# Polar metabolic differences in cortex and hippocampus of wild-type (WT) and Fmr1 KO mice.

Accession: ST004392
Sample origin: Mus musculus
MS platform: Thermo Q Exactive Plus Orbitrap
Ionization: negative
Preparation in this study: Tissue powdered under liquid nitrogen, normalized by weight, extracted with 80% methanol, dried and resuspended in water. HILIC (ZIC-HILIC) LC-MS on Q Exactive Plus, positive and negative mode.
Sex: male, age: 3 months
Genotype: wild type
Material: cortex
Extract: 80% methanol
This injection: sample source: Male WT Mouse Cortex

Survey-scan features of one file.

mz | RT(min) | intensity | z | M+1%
133.020 | 9.99 | 1.7e5 | - | -
133.029 | 9.99 | 1.6e5 | - | -
237.980 | 9.99 | 1.1e5 | - | -
132.996 | 9.99 | 8.8e4 | - | -
409.146 | 9.99 | 7.2e4 | - | -
723.913 | 9.99 | 7.1e4 | - | -
253.998 | 9.99 | 6.0e4 | - | -
127.075 | 9.99 | 4.6e4 | - | -
259.013 | 9.99 | 4.4e4 | - | -
626.936 | 9.99 | 4.1e4 | - | -
437.177 | 9.99 | 3.9e4 | - | -
338.081 | 9.99 | 3.8e4 | - | -
263.475 | 10.02 | 3.1e5 | - | -
179.047 | 10.02 | 1.4e5 | - | -
387.010 | 10.02 | 9.7e4 | - | -
193.035 | 10.02 | 9.2e4 | - | -
423.162 | 10.02 | 8.6e4 | - | -
386.970 | 10.02 | 8.3e4 | - | -
177.040 | 10.02 | 7.1e4 | - | -
545.969 | 10.02 | 6.5e4 | - | -
91.029 | 10.02 | 6.4e4 | - | -
435.055 | 10.02 | 6.2e4 | - | -
298.046 | 10.02 | 5.4e4 | - | -
280.068 | 10.02 | 5.4e4 | - | -
494.001 | 10.02 | 4.9e4 | - | -
203.067 | 10.02 | 4.4e4 | - | -
238.907 | 10.02 | 4.2e4 | - | -
94.029 | 10.02 | 3.9e4 | - | -
275.029 | 10.02 | 3.8e4 | - | -
562.139 | 10.02 | 1.3e5 | 1 | 35
314.065 | 10.02 | 1.2e5 | - | -
496.933 | 10.02 | 3.8e4 | - | -
337.078 | 10.04 | 1.3e5 | - | -
394.847 | 10.04 | 8.4e4 | - | -
500.972 | 10.04 | 5.3e4 | - | -
189.131 | 10.04 | 4.2e4 | - | -
315.880 | 10.04 | 4.2e4 | - | -
398.956 | 10.04 | 1.1e5 | - | -
320.067 | 10.06 | 4.2e5 | - | -
311.169 | 10.06 | 3.0e5 | 1 | 21
